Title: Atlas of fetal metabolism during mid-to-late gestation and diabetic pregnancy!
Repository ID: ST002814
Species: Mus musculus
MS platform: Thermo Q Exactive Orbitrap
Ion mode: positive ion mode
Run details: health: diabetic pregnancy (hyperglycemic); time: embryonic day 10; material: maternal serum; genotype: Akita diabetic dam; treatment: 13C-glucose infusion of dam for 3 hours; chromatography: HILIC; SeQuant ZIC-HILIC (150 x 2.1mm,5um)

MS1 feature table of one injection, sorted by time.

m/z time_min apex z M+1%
176.1275 22.34 4.3e3 - -
141.1269 22.34 4.2e3 - -
251.9772 22.40 4.0e4 - -
269.0036 22.40 3.4e4 - -
294.0239 22.40 1.4e4 - -
282.9240 22.40 1.1e4 - -
352.9699 22.40 1.1e4 - -
437.8940 22.40 8.0e3 - -
278.9268 22.40 7.9e3 - -
182.0284 22.40 7.8e3 - -
212.1169 22.40 7.5e3 - -
462.8806 22.40 7.4e3 - -
138.0701 22.40 6.8e3 - -
143.0698 22.40 5.7e3 - -
295.9661 22.40 5.4e3 - -
155.1425 22.40 3.8e3 - -
351.9359 22.45 7.4e4 1 13
173.0164 22.45 4.7e4 - -
121.0187 22.45 2.9e4 - -
373.9436 22.45 2.3e4 - -
252.9898 22.45 5.1e3 - -
347.9799 22.51 9.7e3 - -
131.1063 22.51 3.8e3 - -
154.0858 22.57 3.9e3 - -
174.0756 22.57 3.7e3 - -
220.1768 22.62 5.3e3 - -
178.9924 22.62 5.3e3 - -
128.9533 22.74 1.5e5 - -
135.0663 22.74 2.6e4 - -
212.1740 22.74 2.4e4 - -
126.0523 22.74 1.9e4 - -
296.0504 22.74 1.6e4 - -
536.8608 22.74 1.2e4 - -
340.0400 22.74 9.7e3 - -
159.9952 22.74 7.7e3 - -
362.0216 22.74 6.5e3 - -
412.8859 22.74 5.2e3 - -
256.0579 22.79 5.5e4 - -
212.0633 22.79 3.2e4 - -
212.0327 22.79 2.2e4 - -
198.0965 22.79 2.1e4 - -
166.9744 22.79 1.6e4 - -
130.0496 22.79 1.4e4 - -
203.0521 22.79 8.7e3 - -
150.0756 22.79 7.8e3 - -
452.8787 22.85 2.7e4 - -
268.1028 22.85 9.1e3 - -
212.1110 22.85 8.4e3 - -
290.2679 22.91 2.0e5 1 17
432.2365 22.91 1.9e5 1 25
400.2427 22.91 1.6e5 - -
415.2098 22.91 9.6e4 1 28
383.2160 22.91 7.3e4 1 19
288.2522 22.91 4.7e4 - -
304.2471 22.91 4.4e4 - -
406.2209 22.91 3.3e4 - -
330.2163 22.91 3.3e4 - -
405.1979 22.91 3.0e4 - -
339.2628 22.91 2.7e4 - -
258.2054 22.91 2.7e4 - -
262.2368 22.91 2.6e4 - -
297.1586 22.91 2.5e4 - -
400.8858 22.91 2.5e4 - -
310.2364 22.91 2.5e4 - -
423.2475 22.91 2.4e4 - -
213.0936 22.91 2.3e4 - -
370.2322 22.91 2.2e4 - -
318.9375 22.91 2.2e4 - -
293.2212 22.91 2.1e4 - -
394.3511 22.91 2.1e4 - -
438.3772 22.91 2.0e4 - -
350.3252 22.91 1.9e4 - -
257.2213 22.91 1.9e4 - -
316.2833 22.91 1.9e4 - -
212.1638 22.91 1.9e4 - -
353.2056 22.91 1.8e4 - -
227.1997 22.91 1.7e4 - -
331.0010 22.91 1.7e4 - -
249.1844 22.91 1.5e4 - -
482.4034 22.91 1.4e4 - -
545.9965 22.91 1.4e4 - -
255.2312 22.91 1.3e4 - -
336.1794 22.91 1.2e4 - -
428.2737 22.91 1.2e4 - -
445.1632 22.91 9.4e3 - -
228.1951 22.96 3.0e5 1 13
279.1581 22.96 2.6e5 1 17
278.2105 22.96 1.6e5 1 18
117.0699 22.96 8.1e4 - -
295.2369 22.96 7.9e4 - -
296.2573 22.96 7.5e4 - -
330.1686 22.96 6.2e4 1 20
205.0854 22.96 5.6e4 - -
258.2419 22.96 4.9e4 - -
212.0134 22.96 4.1e4 - -
222.1482 22.96 3.8e4 - -
332.2782 22.96 3.7e4 - -
318.2990 22.96 3.3e4 - -
315.2517 22.96 3.0e4 - -
244.2262 22.96 2.8e4 - -
300.2886 22.96 2.7e4 - -
200.1640 22.96 2.7e4 - -
267.2055 22.96 2.6e4 - -
313.9820 22.96 2.3e4 - -
214.1795 22.96 2.2e4 - -
447.9122 22.96 2.2e4 - -
216.1952 22.96 2.1e4 - -
246.1956 22.96 2.0e4 - -
166.0858 22.96 2.0e4 - -
310.2000 22.96 1.9e4 - -
358.1999 22.96 1.9e4 - -
261.1587 22.96 1.9e4 - -
91.0538 22.96 1.8e4 - -
161.0956 22.96 1.7e4 - -
306.2991 22.96 1.7e4 - -
211.1687 22.96 1.7e4 - -
162.1120 22.96 1.5e4 - -
174.1484 22.96 1.5e4 - -
230.2106 22.96 1.5e4 - -
376.3407 22.96 1.4e4 - -
177.1269 22.96 1.4e4 - -
256.2261 22.96 1.4e4 - -
234.1844 22.96 1.4e4 - -
150.0262 22.96 1.4e4 - -
353.2648 22.96 1.3e4 - -
219.0982 22.96 1.3e4 - -
212.1079 22.96 1.3e4 - -
212.0527 22.96 1.3e4 - -
146.1171 22.96 1.3e4 - -
232.1901 22.96 1.2e4 - -
287.2209 22.96 1.2e4 - -
315.1482 22.96 1.2e4 - -
119.0855 22.96 1.1e4 - -
188.1641 22.96 1.1e4 - -
179.1061 22.96 1.1e4 - -
265.1903 22.96 1.0e4 - -
168.1378 22.96 8.7e3 - -
237.1954 23.02 2.6e5 1 15
249.1952 23.02 1.7e5 1 14
238.1793 23.02 1.2e5 - -
158.1535 23.02 9.3e4 - -
250.1793 23.02 9.1e4 1 18
224.2002 23.02 8.2e4 - -
228.2315 23.02 7.1e4 - -
272.2574 23.02 5.4e4 - -
338.3402 23.02 5.4e4 1 27
200.2003 23.02 4.9e4 - -
210.1848 23.02 4.8e4 - -
172.1690 23.02 4.7e4 - -
220.1689 23.02 4.0e4 - -
186.1848 23.02 3.3e4 - -
231.1156 23.02 3.0e4 - -
225.1953 23.02 3.0e4 - -
181.1330 23.02 2.7e4 - -
198.1848 23.02 2.4e4 - -
251.1746 23.02 2.3e4 - -
616.1741 23.02 1.9e4 - -
370.9804 23.02 1.9e4 - -
223.1797 23.02 1.8e4 - -
194.1535 23.02 1.8e4 - -
156.1379 23.02 1.8e4 - -
241.0849 23.02 1.8e4 - -
432.8839 23.02 1.8e4 - -
284.2936 23.02 1.7e4 - -
154.1222 23.02 1.6e4 - -
264.2059 23.02 1.6e4 - -
230.1169 23.02 1.4e4 - -
170.1535 23.02 1.3e4 - -
149.0593 23.02 9.6e3 - -
256.2625 23.07 9.7e4 1 18
169.1331 23.07 6.6e4 - -
236.0728 23.07 5.5e4 - -
151.0862 23.07 3.4e4 - -
180.1013 23.07 2.7e4 - -
433.3551 23.07 2.3e4 - -
144.1379 23.07 2.1e4 - -
162.0909 23.07 1.8e4 - -
236.2001 23.07 1.8e4 - -
226.1217 23.07 1.7e4 - -
122.0963 23.07 1.2e4 - -
136.1117 23.07 1.0e4 - -
220.1324 23.13 8.8e4 1 11
202.1221 23.13 7.2e4 - -
284.1956 23.13 3.5e4 - -
181.1693 23.13 2.3e4 - -
195.1850 23.13 2.3e4 - -
139.1226 23.13 1.4e4 - -
147.0760 23.13 1.3e4 - -
250.9868 23.13 1.1e4 - -
175.1185 23.13 1.1e4 - -
164.1065 23.13 9.4e3 - -
179.1173 23.13 8.8e3 - -
250.1905 23.13 8.0e3 - -
203.0520 23.13 6.4e3 - -
137.0705 23.13 5.8e3 - -
167.1174 23.13 5.6e3 - -
274.2728 23.19 3.9e5 1 16
246.2418 23.19 2.2e5 1 14
158.0960 23.19 3.4e4 - -
226.1583 23.19 2.0e4 - -
